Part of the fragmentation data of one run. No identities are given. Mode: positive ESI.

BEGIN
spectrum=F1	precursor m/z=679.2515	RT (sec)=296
mz|RA
132.0803|5
137.0928|7
139.0927|5
145.0292|5
149.0586|6
198.8915|4
267.0835|4
300.0846|5
322.8851|4
337.1044|58
338.1113|9
339.1086|7
365.1399|100
366.1398|13
367.1457|5
383.2559|4
479.3656|4
533.6616|5
END

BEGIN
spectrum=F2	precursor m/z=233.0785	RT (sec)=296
mz|RA
77.0388|13
87.0968|10
95.0848|15
96.0891|9
97.0648|12
97.9919|10
101.0226|17
105.0359|11
121.1010|9
123.0752|10
133.0978|14
157.1017|11
166.9900|13
177.1013|14
191.0593|17
193.0051|9
209.0611|9
233.0755|100
END

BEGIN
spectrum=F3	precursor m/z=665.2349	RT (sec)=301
mz|RA
87.0426|5
89.0609|9
142.0778|6
155.0975|9
177.1129|7
189.1273|6
215.0222|6
238.1613|6
243.1380|5
261.1104|6
265.0208|5
335.1893|7
337.1064|72
338.1103|15
351.1221|100
352.1259|7
358.0671|5
445.1269|5
END

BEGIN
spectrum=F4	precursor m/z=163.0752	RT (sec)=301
mz|RA
84.9616|12
105.0331|64
106.0291|9
119.0515|45
120.9692|3
133.9675|6
147.0279|10
163.0735|100
END

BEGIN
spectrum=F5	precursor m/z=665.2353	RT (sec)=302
mz|RA
89.0583|5
102.0712|3
124.0791|3
133.0838|5
177.1134|4
190.1206|3
227.1241|4
257.1168|3
337.1045|54
338.1104|8
351.1208|100
352.1268|20
353.1239|3
367.1667|3
END

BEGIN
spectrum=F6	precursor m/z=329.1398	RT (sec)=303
mz|RA
77.0054|8
91.0549|8
95.0203|7
95.0866|5
105.0335|12
106.0359|3
119.0491|49
141.0009|4
149.0604|100
150.0607|5
163.0752|50
164.0817|6
189.1173|4
286.1157|4
286.3033|4
287.1421|5
311.2725|4
317.1594|4
END

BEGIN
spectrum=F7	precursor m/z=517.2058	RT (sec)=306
mz|RA
77.0360|3
105.0333|21
149.0593|100
150.0599|7
193.0866|13
351.1462|6
END

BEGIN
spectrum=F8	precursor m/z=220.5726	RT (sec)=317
mz|RA
77.0359|17
85.0612|6
93.0714|9
105.0326|100
106.0158|6
106.0376|9
106.0607|7
119.0771|13
120.9924|14
135.1148|8
137.0564|9
147.9820|7
178.0739|11
179.0023|35
197.0078|13
203.1069|6
209.0323|8
211.9965|11
END

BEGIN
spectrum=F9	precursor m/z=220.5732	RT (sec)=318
mz|RA
81.0320|14
83.0473|15
102.0632|19
104.9102|14
105.0338|100
111.9404|14
126.9838|19
131.0507|14
135.1143|14
157.0221|20
163.1124|13
164.0789|15
164.9625|18
177.0555|13
178.9970|18
187.0310|11
187.1506|23
215.0216|24
END

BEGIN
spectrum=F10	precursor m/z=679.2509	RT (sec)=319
mz|RA
337.1050|100
338.1093|19
365.1362|52
366.1419|13
END

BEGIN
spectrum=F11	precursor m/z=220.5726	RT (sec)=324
mz|RA
77.0381|6
81.0346|9
95.0483|16
105.0334|100
105.0669|5
106.0362|13
107.9952|5
128.9691|4
135.0448|5
149.9839|7
160.9892|10
161.0706|5
161.0960|12
163.0747|10
179.0024|27
197.0115|32
215.0222|28
218.1058|5
END

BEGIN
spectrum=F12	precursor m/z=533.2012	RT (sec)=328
mz|RA
105.0330|55
106.0365|4
149.0596|4
160.9910|9
163.0750|39
164.0795|6
179.0015|15
197.0121|8
215.0238|6
301.1099|30
362.1278|100
363.1319|13
399.1100|7
503.1399|20
504.1405|4
521.1491|5
END

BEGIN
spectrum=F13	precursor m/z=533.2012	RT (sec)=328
mz|RA
105.0327|33
160.9924|7
163.0759|31
164.0784|3
179.0011|8
197.0114|7
215.0225|4
301.1101|23
362.1280|100
363.1304|11
399.1130|5
503.1382|16
504.1410|5
521.1478|5
END

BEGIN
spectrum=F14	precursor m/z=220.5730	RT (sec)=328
mz|RA
77.0363|5
105.0336|100
106.0364|16
118.0417|3
122.9727|3
150.9803|4
160.9908|12
163.0788|9
171.0132|4
179.0003|16
182.9948|4
191.0130|3
197.0093|20
215.0249|16
END

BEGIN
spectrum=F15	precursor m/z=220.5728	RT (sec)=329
mz|RA
77.0376|7
95.0515|4
105.0333|100
106.0357|15
160.9917|6
163.0751|21
179.0021|11
197.0105|4
209.0660|9
212.9861|3
215.0241|19
END

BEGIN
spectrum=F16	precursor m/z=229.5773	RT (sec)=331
mz|RA
77.0402|15
104.9985|9
105.0336|100
106.0367|16
117.0003|22
118.0038|9
125.9848|8
126.0414|7
160.0137|9
160.9906|29
163.0761|12
165.9988|8
173.0410|12
179.0012|31
197.0132|62
209.0670|10
215.0239|42
219.0401|11
END

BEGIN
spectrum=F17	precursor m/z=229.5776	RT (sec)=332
mz|RA
77.0376|9
105.0041|7
105.0327|100
116.9964|9
118.0666|6
131.0003|6
132.9647|6
157.0500|7
159.1259|6
162.0088|6
165.9595|6
179.0004|23
197.0108|11
208.8517|6
209.0654|22
211.1165|6
215.0218|36
218.0741|14
END

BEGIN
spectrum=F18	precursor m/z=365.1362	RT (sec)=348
mz|RA
85.0998|2
86.1039|2
89.0603|12
111.0483|2
117.0745|2
133.0874|4
160.0534|2
169.1961|2
171.1172|2
177.1158|7
195.1232|6
217.0221|2
222.1519|2
269.7506|2
363.1330|2
363.2530|2
363.3058|3
365.1378|100
END

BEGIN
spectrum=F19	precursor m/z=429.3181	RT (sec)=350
mz|RA
80.0549|3
85.1024|4
89.0588|22
90.0631|5
100.9917|3
111.0775|4
133.0850|12
146.0937|6
155.0407|3
155.0970|4
163.1500|3
177.1087|6
189.0425|3
339.2229|3
352.1747|3
353.2013|3
410.0691|4
429.3190|100
END

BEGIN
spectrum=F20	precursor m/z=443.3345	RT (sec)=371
mz|RA
89.0587|1
120.0802|1
177.1129|1
179.0663|1
259.0358|1
315.1037|1
371.1591|1
389.1717|4
443.3351|100
END

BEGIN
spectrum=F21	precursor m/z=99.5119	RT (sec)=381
mz|RA
78.9974|96
84.9935|42
87.0045|40
88.0037|44
89.0022|66
96.0099|97
97.0107|85
97.8807|29
98.0047|100
END

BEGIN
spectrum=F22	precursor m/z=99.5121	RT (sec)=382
mz|RA
79.0014|16
79.9986|19
86.9382|16
87.0049|19
87.9913|15
88.0036|20
89.0033|15
97.0092|100
END

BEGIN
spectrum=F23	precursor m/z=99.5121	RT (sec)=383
mz|RA
88.0081|52
89.0039|44
97.0093|100
END

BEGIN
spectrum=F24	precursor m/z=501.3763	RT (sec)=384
mz|RA
85.1019|3
90.0628|3
91.0531|3
137.1057|3
174.1254|3
183.1029|3
205.1181|3
227.0787|3
233.0714|4
241.9830|3
286.0201|3
328.1526|3
438.7002|3
444.3314|3
498.2742|11
499.2784|6
499.3711|4
501.3757|100
END

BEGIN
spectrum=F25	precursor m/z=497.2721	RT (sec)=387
mz|RA
123.0450|1
133.1018|1
139.0094|1
140.9376|1
233.0751|1
260.0047|1
285.1774|1
303.1833|2
339.1728|2
391.7961|1
410.2749|1
441.2039|2
479.3971|1
480.3950|1
490.5034|1
494.4048|1
495.3693|1
497.2734|100
END

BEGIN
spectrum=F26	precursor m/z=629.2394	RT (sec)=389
mz|RA
117.0881|7
167.0359|10
172.0346|8
177.1104|12
197.0124|8
241.2549|8
252.0843|7
257.1936|8
261.1150|19
338.1119|15
395.3213|8
409.1302|10
415.2453|7
513.8988|8
613.4080|8
626.3021|8
627.4540|9
629.2457|100
END

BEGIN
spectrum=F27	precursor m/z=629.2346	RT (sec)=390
mz|RA
89.0569|7
91.0651|6
107.0857|6
132.0886|6
133.0858|13
137.1296|5
147.9872|6
175.0968|8
221.1387|6
261.1085|15
262.1111|8
337.1040|6
509.2207|6
608.4101|6
609.3270|7
611.4786|7
627.3849|8
629.2422|100
END

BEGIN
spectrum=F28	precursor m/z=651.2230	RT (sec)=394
mz|RA
159.0813|3
193.0919|4
253.0947|4
271.1211|4
303.2125|4
337.1057|100
338.1118|15
411.0896|4
477.2563|3
647.2573|3
647.4721|30
648.4717|17
649.4474|8
END

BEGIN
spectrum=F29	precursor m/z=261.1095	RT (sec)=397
mz|RA
105.0327|73
112.9920|66
114.9491|49
132.9865|88
145.9589|100
153.1257|83
174.9932|95
238.8798|54
248.0444|100
252.9116|78
END

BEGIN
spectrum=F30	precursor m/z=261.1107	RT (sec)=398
mz|RA
90.9779|12
95.0454|10
150.9555|12
153.0069|7
157.0154|10
189.0472|6
195.0312|7
261.1115|100
END

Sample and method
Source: Homo sapiens
MS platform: maXis
Sample: extract: ethanol extraction; material: stool; recent antibiotic use: <1 month
Dataset: CMI - UVA Fecal Metabolomics 10.11.2018
